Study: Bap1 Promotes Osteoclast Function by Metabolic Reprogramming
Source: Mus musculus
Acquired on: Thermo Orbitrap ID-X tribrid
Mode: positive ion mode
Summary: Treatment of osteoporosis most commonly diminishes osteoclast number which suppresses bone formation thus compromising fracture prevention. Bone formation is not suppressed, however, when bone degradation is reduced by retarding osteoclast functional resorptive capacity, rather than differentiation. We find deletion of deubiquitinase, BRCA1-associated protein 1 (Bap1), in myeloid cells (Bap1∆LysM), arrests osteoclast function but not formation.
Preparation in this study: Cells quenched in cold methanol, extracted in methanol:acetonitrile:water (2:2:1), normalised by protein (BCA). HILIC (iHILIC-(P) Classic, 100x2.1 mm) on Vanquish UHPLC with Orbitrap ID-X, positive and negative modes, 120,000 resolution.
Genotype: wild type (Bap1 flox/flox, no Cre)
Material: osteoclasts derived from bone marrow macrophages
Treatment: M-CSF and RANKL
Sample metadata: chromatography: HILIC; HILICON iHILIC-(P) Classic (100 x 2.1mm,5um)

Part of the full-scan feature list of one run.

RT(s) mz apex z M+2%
803 228.159 3.9e3 - -
807 114.066 6.9e4 - -
807 102.128 5.0e4 - -
807 141.113 1.6e4 - -
809 235.913 2.3e4 - -
809 103.956 8.9e3 - -
809 101.060 3.9e3 - -
809 212.164 3.6e3 - -
811 276.196 2.0e4 - -
811 171.149 1.8e4 - -
811 173.478 1.3e4 - -
811 189.179 8.3e3 - -
811 200.128 4.5e3 - -
811 405.200 4.1e3 - -
811 161.071 3.8e3 - -
811 482.862 3.5e3 - -
813 146.980 1.5e5 - -
813 237.911 5.7e3 - -
813 184.133 4.3e3 - -
813 106.086 3.9e3 - -
813 260.915 3.8e3 - -
817 202.968 3.7e3 - -
819 188.176 7.4e4 - -
819 102.128 4.5e4 - -
819 130.109 2.3e4 - -
819 473.264 5.0e3 - -
819 460.849 3.9e3 - -
821 146.980 1.6e5 - -
821 256.175 4.1e3 - -
821 173.082 3.9e3 - -
821 162.076 3.8e3 - -
821 138.103 3.5e3 - -
823 136.062 6.0e4 - -
823 100.076 3.1e4 - -
823 132.077 1.2e4 - -
823 199.987 4.6e3 - -
823 135.055 4.3e3 - -
823 179.093 3.5e3 - -
827 122.099 4.3e3 - -
832 410.041 3.6e3 - -
835 202.078 1.5e5 - -
835 198.953 1.2e5 - -
835 136.062 7.1e4 - -
835 171.113 6.9e4 - -
835 74.096 5.9e4 - -
835 131.118 5.3e4 - -
835 173.479 5.1e4 - -
835 83.060 4.1e4 - -
835 81.045 3.4e4 - -
835 183.062 1.7e4 - -
835 478.847 1.2e4 - -
835 596.821 1.1e4 - -
835 365.207 1.1e4 - -
835 178.975 1.1e4 - -
835 98.073 1.0e4 - -
835 158.081 1.0e4 - -
835 186.112 9.4e3 - -
835 136.087 9.1e3 - -
835 164.082 8.4e3 - -
835 574.826 8.3e3 - -
835 540.822 8.0e3 - -
835 257.948 7.8e3 - -
835 638.809 7.7e3 - -
835 299.004 7.6e3 - -
835 640.785 7.5e3 - -
835 299.258 7.0e3 - -
835 552.845 6.4e3 - -
835 618.790 6.2e3 - -
835 358.892 6.2e3 - -
835 302.926 6.0e3 - -
835 253.964 5.9e3 - -
835 500.829 5.8e3 - -
835 182.092 5.8e3 - -
835 181.108 5.6e3 - -
835 224.950 5.6e3 - -
835 167.048 5.5e3 - -
835 278.212 5.2e3 - -
835 119.082 4.3e3 - -
836 146.981 1.1e5 - -
836 88.112 3.4e4 - -
838 114.066 6.9e4 - -
840 111.080 5.7e3 - -
844 132.077 4.5e3 - -
846 198.953 9.2e4 - -
846 748.827 3.7e3 - -
848 136.062 6.0e4 - -
848 171.113 5.5e4 - -
848 236.950 1.1e4 - -
848 376.893 1.0e4 - -
848 393.920 9.0e3 - -
848 202.925 8.5e3 - -
848 280.914 5.5e3 - -
848 275.988 4.0e3 - -
848 572.851 3.8e3 - -
850 343.145 4.1e4 2 -
852 144.982 1.4e5 - -
854 126.077 7.0e3 - -
854 442.839 3.6e3 - -
856 476.853 3.9e3 - -
858 552.857 5.0e3 - -
862 122.097 1.8e5 - -
862 212.091 1.0e4 - -
862 87.067 4.2e3 - -
866 136.062 5.4e4 - -
866 194.085 1.6e4 - -
866 270.148 5.3e3 - -
868 171.113 5.6e4 - -
868 508.286 1.1e4 2 -
870 261.949 4.3e3 - -
872 138.091 1.5e5 - -
872 460.849 3.9e3 - -
874 111.080 6.0e3 - -
874 89.035 3.5e3 - -
877 84.044 2.9e4 - -
877 126.077 7.3e3 - -
879 109.065 3.7e3 - -
881 198.953 9.3e4 - -
881 131.118 5.3e4 - -
883 146.980 7.9e4 - -
883 136.062 5.4e4 - -
883 194.085 1.8e4 - -
885 138.091 1.5e5 - -
885 176.976 4.4e3 - -
885 121.040 3.8e3 - -
893 146.980 8.3e4 - -
893 87.044 3.7e3 - -
899 98.073 4.1e3 - -
901 198.953 8.9e4 - -
901 171.113 6.5e4 - -
901 136.062 5.3e4 - -
901 102.128 3.9e4 - -
901 84.045 3.5e4 - -
901 111.080 6.4e3 - -
901 428.275 3.5e3 - -
903 115.087 4.3e4 - -
903 301.942 3.6e3 - -
909 151.097 1.3e4 - -
913 198.953 8.4e4 - -
913 194.085 1.5e4 - -
913 111.080 7.3e3 - -
913 186.124 3.5e3 - -
914 138.091 1.7e5 - -
914 278.694 3.1e4 - -
914 173.479 1.2e4 - -
918 171.113 6.1e4 - -
918 74.097 4.2e4 - -
918 90.091 3.4e4 - -
918 299.959 3.8e3 - -
920 279.196 8.8e3 - -
920 111.080 7.1e3 - -
922 141.113 7.5e3 - -
922 98.073 5.4e3 - -
922 192.102 4.2e3 - -
924 198.953 9.7e4 - -
924 114.066 6.4e4 1 -
924 131.118 5.2e4 - -
924 102.128 3.9e4 - -
926 138.091 1.8e5 - -
928 136.062 5.2e4 - -
928 277.927 4.3e3 - -
930 146.980 1.3e5 - -
930 640.785 3.9e3 - -
930 139.112 3.7e3 - -
930 167.118 3.7e3 - -
930 214.099 3.6e3 - -
932 171.113 6.1e4 - -
938 136.062 5.6e4 - -
940 131.118 5.5e4 - -
942 194.085 1.4e4 - -
942 173.479 1.2e4 - -
942 122.094 4.6e3 - -
942 126.103 3.6e3 - -
944 119.040 3.5e3 - -
951 83.060 4.1e4 - -
953 74.060 2.4e4 - -
955 146.980 1.5e5 - -
